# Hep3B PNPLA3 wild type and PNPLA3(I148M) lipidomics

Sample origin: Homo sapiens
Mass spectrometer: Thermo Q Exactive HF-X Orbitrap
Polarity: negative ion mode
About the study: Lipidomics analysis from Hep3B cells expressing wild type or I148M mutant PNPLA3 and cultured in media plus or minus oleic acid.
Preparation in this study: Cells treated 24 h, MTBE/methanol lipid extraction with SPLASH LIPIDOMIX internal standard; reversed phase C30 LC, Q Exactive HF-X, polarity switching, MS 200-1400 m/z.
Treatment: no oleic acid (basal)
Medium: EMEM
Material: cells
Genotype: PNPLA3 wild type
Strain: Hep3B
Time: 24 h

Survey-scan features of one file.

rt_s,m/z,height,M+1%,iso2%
1401,299.2592,4.4e4,-,-
1401,650.6544,4.2e4,-,-
1401,299.9798,4.2e4,-,-
1402,701.5843,3.2e5,49,-
1402,425.4002,2.5e5,35,-
1402,537.5254,2.1e5,-,-
1402,523.5097,2.0e5,-,-
1402,397.3687,1.7e5,33,-
1402,727.6005,1.4e5,-,-
1402,621.6193,1.0e5,-,-
1402,296.8929,8.4e4,-,-
1402,559.4401,8.0e4,-,-
1402,541.4642,7.8e4,-,-
1402,248.8904,6.9e4,-,-
1402,242.9946,6.8e4,-,-
1402,552.5446,6.7e4,-,-
1402,315.2540,5.7e4,-,-
1402,522.9145,4.6e4,-,-
1402,608.6075,4.3e4,-,-
1403,467.4470,3.1e5,38,-
1403,483.4421,9.7e4,-,-
1403,511.4735,7.3e4,-,-
1403,248.8862,6.7e4,-,-
1403,539.5049,6.4e4,-,-
1403,637.5901,6.2e4,-,-
1403,817.8385,4.4e4,-,-
1403,775.7917,4.1e4,-,-
1404,713.6205,1.8e5,-,-
1404,482.4661,1.2e5,26,-
1404,249.0333,7.5e4,-,-
1404,688.9574,4.8e4,-,-
1404,243.1602,4.1e4,-,-
1405,584.5339,1.4e5,-,-
1405,411.3845,1.4e5,-,-
1405,513.4519,1.3e5,-,-
1405,1011.8710,1.1e5,-,-
1405,216.9807,6.4e4,-,-
1405,580.5757,5.8e4,-,-
1405,758.6504,5.0e4,-,-
1406,743.5957,1.8e5,-,-
1406,612.5653,1.0e5,-,-
1409,214.3619,7.8e4,-,-
1413,695.6560,8.8e4,-,-
1414,473.2827,5.5e4,-,-
1414,542.4865,4.9e4,-,-
1418,639.5942,1.5e5,57,16
1418,744.5990,1.2e5,-,-
1418,667.6256,1.1e5,-,-
1418,585.5346,4.2e4,-,-
1418,499.4357,3.6e5,-,-
1418,825.6326,4.2e4,-,-
1419,214.3580,6.1e4,-,-
1422,763.6045,1.1e5,-,-
1423,735.5821,2.8e5,-,-
1423,1028.8697,2.3e5,-,-
1423,794.6328,1.4e5,-,-
1423,737.5806,1.1e5,-,-
1426,720.5900,7.1e4,-,-
1426,764.6080,4.5e4,-,-
1428,815.6045,1.5e5,-,-
1428,625.5782,4.0e4,-,-
1429,743.6323,4.0e4,-,-
1429,1008.9012,4.2e4,-,-
1429,655.5715,4.1e4,-,-
1430,599.5079,4.1e4,-,-
1431,462.3227,7.3e4,28,-
1431,1017.8375,5.0e4,-,-
1433,557.5033,4.5e4,-,-
1435,1142.8460,4.7e4,-,-
1436,841.6273,5.0e4,-,-
1436,412.3879,4.7e4,-,-
1437,497.4397,4.1e4,-,-
1438,728.6033,6.2e4,-,-
1440,812.5860,4.8e4,-,-
1440,457.3884,9.2e4,-,-
1440,248.9451,6.5e4,-,-
1441,248.9724,1.9e5,-,-
1441,571.4763,4.6e4,-,-
1443,485.4199,1.3e5,37,-
1443,455.4107,8.8e4,-,-
1443,214.3624,7.2e4,-,-
1443,569.4945,4.1e4,-,-
1443,709.6466,2.8e5,-,-
1443,514.4546,4.9e4,-,-
1443,469.4263,4.5e4,-,-
1443,724.6894,4.1e4,-,-
1444,685.5887,6.3e4,-,-
1444,696.6582,5.7e4,-,-
1445,1027.8664,3.1e5,-,-
1445,727.6485,8.1e4,-,-
1445,659.4542,4.7e4,-,-
1446,742.9225,4.4e4,-,-
1447,213.9106,7.5e4,-,-
1448,721.5866,6.2e4,-,-
1449,513.4335,5.8e4,-,-
1450,649.5121,7.8e4,44,-
1450,781.6080,5.4e4,48,-
1451,769.5702,1.2e5,-,-
1451,815.5626,4.7e4,-,-
1451,795.6348,4.4e4,-,-
